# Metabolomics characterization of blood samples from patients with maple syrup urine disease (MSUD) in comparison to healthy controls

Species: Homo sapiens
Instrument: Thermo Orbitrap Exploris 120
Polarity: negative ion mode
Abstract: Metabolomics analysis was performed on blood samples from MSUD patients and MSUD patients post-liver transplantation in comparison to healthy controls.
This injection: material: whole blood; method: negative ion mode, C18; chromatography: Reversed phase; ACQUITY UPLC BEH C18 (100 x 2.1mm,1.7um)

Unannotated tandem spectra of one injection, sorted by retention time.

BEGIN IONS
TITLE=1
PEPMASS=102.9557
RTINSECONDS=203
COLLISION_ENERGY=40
53.5522 80
60.3524 100
70.9066 85
72.4097 88
89.7010 84
92.4094 80
END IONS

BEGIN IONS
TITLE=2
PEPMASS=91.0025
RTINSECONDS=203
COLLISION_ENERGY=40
89.7299 59
90.9323 98
91.0274 100
END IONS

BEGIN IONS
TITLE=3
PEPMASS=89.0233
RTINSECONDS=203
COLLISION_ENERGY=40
71.0126 2
80.0514 1
87.0075 2
89.0233 100
END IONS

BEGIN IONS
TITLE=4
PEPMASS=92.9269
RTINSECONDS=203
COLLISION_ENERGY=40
92.9271 100
93.0336 12
END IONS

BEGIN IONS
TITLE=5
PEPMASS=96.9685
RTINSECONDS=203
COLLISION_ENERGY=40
78.9579 100
79.9561 11
END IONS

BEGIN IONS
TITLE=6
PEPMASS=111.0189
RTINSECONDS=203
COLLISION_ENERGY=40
80.1403 16
111.0186 100
END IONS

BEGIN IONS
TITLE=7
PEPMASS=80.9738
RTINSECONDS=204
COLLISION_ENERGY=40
60.4010 100
END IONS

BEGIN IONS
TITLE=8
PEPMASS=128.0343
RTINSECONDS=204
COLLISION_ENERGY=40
88.0386 19
124.0971 12
128.0343 100
END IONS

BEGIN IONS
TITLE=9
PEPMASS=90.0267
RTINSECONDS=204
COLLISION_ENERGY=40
53.7718 11
80.0768 12
90.0268 100
END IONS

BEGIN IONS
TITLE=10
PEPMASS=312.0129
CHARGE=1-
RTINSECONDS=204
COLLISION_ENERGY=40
72.0088 4
83.9929 6
111.9883 16
129.9989 5
139.9832 25
157.9934 100
158.9948 13
159.9911 8
162.0535 4
192.0058 5
198.0319 9
217.9861 11
218.9853 5
220.0026 9
238.0149 9
262.1296 4
284.0143 7
312.0148 83
END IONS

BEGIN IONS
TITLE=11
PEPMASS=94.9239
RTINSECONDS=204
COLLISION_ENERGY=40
77.8987 3
78.9580 100
79.9565 9
94.9238 19
END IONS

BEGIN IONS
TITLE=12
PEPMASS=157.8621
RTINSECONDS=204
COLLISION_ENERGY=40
61.9875 7
70.9977 10
86.9928 21
102.9876 31
114.9874 18
122.8927 3
125.8721 9
127.8686 4
130.9827 100
131.9838 6
157.8624 14
END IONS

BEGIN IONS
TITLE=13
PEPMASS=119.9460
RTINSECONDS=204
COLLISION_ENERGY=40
61.9872 100
66.2618 6
92.9586 23
END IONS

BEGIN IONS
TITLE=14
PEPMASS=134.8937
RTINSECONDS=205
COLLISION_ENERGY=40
92.0244 23
99.9245 4
134.8938 100
END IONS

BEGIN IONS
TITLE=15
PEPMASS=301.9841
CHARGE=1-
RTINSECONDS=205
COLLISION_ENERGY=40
92.9585 12
101.9583 8
110.9248 9
129.9542 19
147.9648 96
148.9658 11
149.9623 18
192.0062 14
216.7793 5
217.9856 41
218.9858 6
220.0020 39
221.0047 9
238.0123 34
239.0156 6
240.0093 7
273.9886 11
301.9837 100
END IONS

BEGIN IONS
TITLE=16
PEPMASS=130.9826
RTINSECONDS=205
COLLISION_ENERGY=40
80.1423 28
102.9877 100
115.9195 53
124.2230 24
END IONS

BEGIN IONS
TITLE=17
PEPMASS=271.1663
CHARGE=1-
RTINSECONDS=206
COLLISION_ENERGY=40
88.9236 12
114.9870 22
130.9830 74
131.0008 15
157.9034 14
158.9773 100
252.8940 13
END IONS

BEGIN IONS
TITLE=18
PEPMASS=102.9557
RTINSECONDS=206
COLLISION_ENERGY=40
60.9933 92
72.0232 95
74.9936 95
81.0763 98
96.0342 100
END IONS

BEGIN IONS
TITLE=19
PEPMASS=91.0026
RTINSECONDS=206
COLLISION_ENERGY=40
91.0285 100
END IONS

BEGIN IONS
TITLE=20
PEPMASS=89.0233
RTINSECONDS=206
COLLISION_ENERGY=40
71.0128 3
87.0078 2
89.0233 100
END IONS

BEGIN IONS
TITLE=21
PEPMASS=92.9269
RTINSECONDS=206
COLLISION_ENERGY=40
50.5576 12
52.2989 10
92.9270 100
END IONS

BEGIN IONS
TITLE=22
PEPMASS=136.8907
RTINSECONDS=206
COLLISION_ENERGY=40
61.9871 6
80.0659 4
93.0338 6
94.9298 24
96.9604 4
110.9250 100
136.8909 83
END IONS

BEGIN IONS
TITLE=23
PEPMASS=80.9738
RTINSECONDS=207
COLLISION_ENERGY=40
70.6218 100
END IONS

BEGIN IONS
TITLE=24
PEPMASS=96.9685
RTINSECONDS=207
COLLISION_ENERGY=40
78.9579 100
79.9561 8
END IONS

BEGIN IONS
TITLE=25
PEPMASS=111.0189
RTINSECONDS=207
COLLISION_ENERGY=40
54.4275 18
61.2731 14
66.4362 14
80.1564 19
92.6348 14
111.0190 100
END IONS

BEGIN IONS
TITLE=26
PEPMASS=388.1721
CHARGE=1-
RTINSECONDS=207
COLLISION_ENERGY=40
128.0341 100
130.0867 17
197.1296 34
241.1189 65
END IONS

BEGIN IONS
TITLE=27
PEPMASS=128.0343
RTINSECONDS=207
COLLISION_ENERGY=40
56.7573 14
57.6642 13
128.0347 100
END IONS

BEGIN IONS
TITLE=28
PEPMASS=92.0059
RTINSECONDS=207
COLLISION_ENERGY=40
85.3539 100
END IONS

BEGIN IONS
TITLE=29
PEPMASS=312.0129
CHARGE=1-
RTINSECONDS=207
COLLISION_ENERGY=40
68.8927 5
83.9924 6
95.9929 7
102.9862 6
111.9871 18
129.9979 8
139.9825 22
157.9930 100
158.9951 13
159.9916 7
198.0304 11
214.2539 12
217.9861 11
219.9980 7
238.0121 9
284.0141 7
303.1111 12
312.0162 75
END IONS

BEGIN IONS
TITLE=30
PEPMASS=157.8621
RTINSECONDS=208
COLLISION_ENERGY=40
61.9872 9
70.9978 11
86.9926 20
102.9875 32
114.9876 20
122.8933 3
125.8721 9
130.9826 100
131.9841 7
157.8622 14
END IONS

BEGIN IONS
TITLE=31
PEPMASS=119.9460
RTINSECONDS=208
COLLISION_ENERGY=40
61.9873 100
84.5622 8
92.9591 31
END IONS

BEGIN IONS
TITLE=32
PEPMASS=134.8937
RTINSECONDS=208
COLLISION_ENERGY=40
92.0242 24
99.9250 5
134.8938 100
END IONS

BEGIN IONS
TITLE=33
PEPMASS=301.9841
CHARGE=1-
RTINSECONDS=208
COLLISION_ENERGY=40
92.9595 7
101.9586 9
110.9259 6
129.9543 24
131.9527 7
147.9645 83
148.9652 10
149.9622 18
168.0363 7
192.0064 9
217.0114 7
217.9866 45
218.9866 7
220.0011 34
238.0132 24
239.0117 7
273.9898 10
301.9839 100
END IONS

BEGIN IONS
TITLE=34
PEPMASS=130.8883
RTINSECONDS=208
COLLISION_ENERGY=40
102.9879 22
115.9191 11
130.8884 100
END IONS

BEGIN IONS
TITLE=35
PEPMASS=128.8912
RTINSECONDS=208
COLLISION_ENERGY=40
76.7398 7
88.0395 8
102.9875 19
128.8917 100
END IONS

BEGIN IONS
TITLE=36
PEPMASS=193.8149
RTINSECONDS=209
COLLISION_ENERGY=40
158.8458 10
160.8412 100
193.8152 4
END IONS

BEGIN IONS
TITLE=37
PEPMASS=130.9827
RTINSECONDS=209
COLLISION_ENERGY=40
102.9873 100
115.9200 39
END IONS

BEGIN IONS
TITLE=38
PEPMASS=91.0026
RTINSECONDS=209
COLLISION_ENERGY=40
58.4548 100
80.1385 90
END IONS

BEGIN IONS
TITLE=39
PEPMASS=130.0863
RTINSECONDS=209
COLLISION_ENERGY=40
88.0388 10
100.8903 6
102.9876 32
130.0865 100
END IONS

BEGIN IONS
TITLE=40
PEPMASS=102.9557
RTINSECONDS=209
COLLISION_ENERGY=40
78.8271 100
END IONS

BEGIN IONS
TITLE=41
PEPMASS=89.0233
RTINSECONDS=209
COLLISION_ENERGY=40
71.0128 3
87.0077 2
89.0233 100
END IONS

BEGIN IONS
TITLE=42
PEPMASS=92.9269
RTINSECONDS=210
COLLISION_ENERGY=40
58.0269 9
58.6237 8
92.9270 100
END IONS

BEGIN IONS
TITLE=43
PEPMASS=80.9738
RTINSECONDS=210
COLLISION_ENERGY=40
55.1795 99
65.8714 100
78.9278 91
END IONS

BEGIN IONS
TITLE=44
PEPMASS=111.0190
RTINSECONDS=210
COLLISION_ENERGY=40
110.9249 59
111.0190 100
END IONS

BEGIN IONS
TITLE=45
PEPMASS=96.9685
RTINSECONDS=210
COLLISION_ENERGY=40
66.0856 3
78.9579 100
79.9562 8
END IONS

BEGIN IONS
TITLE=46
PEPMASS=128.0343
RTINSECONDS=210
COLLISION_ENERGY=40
127.8712 42
128.0344 100
END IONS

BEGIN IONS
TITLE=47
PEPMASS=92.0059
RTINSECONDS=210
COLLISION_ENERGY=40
60.4607 100
63.2845 85
END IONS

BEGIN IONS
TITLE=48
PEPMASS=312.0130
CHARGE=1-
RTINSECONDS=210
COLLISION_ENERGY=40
66.9028 7
83.9933 9
111.9881 14
129.9992 8
139.9837 22
157.9938 100
158.9946 12
159.9924 9
198.0333 8
217.9881 13
220.0028 12
238.0136 11
303.0750 9
312.0164 71
END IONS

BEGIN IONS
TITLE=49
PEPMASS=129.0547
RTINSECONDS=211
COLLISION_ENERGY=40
56.0428 19
61.9872 25
86.9924 20
88.0394 27
102.9871 100
END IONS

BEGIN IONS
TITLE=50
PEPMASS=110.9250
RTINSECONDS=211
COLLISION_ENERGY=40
71.7333 26
110.9250 100
END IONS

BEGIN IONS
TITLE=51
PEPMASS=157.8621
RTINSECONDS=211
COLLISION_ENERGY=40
61.9873 11
70.9977 11
86.9926 19
102.9877 36
114.9877 19
125.8722 7
130.9827 100
131.9836 7
157.8622 12
END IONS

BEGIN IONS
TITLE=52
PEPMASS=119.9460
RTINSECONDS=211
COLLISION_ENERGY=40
61.9873 100
66.8897 8
70.6356 8
92.9588 45
93.8021 8
END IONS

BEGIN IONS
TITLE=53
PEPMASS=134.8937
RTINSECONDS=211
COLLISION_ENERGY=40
92.0243 28
99.9244 5
134.8937 100
END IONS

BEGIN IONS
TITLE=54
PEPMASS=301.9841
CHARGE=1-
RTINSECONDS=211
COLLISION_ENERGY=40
101.9587 7
129.9541 32
144.0276 7
147.9646 73
148.9659 12
149.9623 11
192.0066 8
217.9866 43
218.9879 10
219.9978 35
222.0006 9
238.0132 33
240.0081 9
301.9840 100
END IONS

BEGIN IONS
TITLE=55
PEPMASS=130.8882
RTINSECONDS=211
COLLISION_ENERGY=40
85.0647 6
102.9873 18
115.9203 7
130.8882 100
END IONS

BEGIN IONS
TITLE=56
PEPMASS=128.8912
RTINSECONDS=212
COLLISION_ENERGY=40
80.1336 5
102.9877 14
128.8911 100
END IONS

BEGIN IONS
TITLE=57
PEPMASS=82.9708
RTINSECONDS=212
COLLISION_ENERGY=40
66.9611 100
80.0542 97
END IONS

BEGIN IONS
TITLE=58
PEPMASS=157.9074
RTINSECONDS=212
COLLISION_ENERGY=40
61.9873 12
70.9978 11
86.9927 18
102.9876 32
114.9875 19
125.8722 7
130.9826 100
131.9838 6
157.9073 9
END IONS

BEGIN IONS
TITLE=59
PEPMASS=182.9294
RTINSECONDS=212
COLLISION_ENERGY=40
61.9872 100
97.8674 6
146.9695 26
148.9685 5
182.9286 44
END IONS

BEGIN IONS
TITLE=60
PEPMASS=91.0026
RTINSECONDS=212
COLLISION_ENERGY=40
63.6005 100
70.5439 97
81.3125 97
END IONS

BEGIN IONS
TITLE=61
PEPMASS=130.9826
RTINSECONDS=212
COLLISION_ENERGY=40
61.7048 27
102.9880 100
115.9197 57
END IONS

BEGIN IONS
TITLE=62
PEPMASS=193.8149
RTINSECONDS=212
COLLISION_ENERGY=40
158.8459 9
160.8413 100
193.8152 4
END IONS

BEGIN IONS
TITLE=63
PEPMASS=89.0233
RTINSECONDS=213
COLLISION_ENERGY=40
71.0129 2
87.0077 2
89.0233 100
END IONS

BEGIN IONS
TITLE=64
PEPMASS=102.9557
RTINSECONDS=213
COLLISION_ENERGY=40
50.1520 70
74.9924 95
92.9593 100
END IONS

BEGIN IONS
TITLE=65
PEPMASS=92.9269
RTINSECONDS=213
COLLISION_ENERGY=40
52.1499 8
65.3839 8
81.7138 8
92.9269 100
END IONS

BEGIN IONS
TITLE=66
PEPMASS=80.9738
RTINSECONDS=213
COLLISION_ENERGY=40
80.2066 5
80.2803 4
80.9157 100
END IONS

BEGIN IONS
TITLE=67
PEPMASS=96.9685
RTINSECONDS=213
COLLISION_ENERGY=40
78.9579 100
79.9562 10
END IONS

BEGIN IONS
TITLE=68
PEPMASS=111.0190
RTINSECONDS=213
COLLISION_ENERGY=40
68.9950 13
80.1485 17
111.0191 100
END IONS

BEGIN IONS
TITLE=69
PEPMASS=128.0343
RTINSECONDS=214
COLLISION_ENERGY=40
54.0165 11
88.7556 14
128.0342 100
END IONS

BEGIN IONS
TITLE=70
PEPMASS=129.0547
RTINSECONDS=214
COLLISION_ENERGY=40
88.0396 22
102.9877 100
END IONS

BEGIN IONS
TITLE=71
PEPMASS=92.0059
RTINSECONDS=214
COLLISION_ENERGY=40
60.3618 100
80.0628 87
83.9332 94
END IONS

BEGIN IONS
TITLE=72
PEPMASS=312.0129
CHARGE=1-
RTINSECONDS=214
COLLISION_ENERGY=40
63.9106 10
95.9931 12
111.9883 23
139.9833 27
146.0823 12
157.9934 100
158.9951 22
172.8999 11
198.0293 13
209.0163 12
214.8341 18
214.8752 14
217.9880 17
219.9950 15
238.0124 14
277.1233 37
303.0837 22
END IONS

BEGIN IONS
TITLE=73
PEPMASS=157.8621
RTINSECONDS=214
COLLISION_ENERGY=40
61.9872 13
70.9977 10
86.9926 22
102.9876 32
114.9875 19
125.8722 7
127.8688 3
130.9826 100
131.9837 6
157.8625 11
END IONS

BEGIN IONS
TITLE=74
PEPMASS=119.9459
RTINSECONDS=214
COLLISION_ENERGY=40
61.9872 100
92.9589 52
END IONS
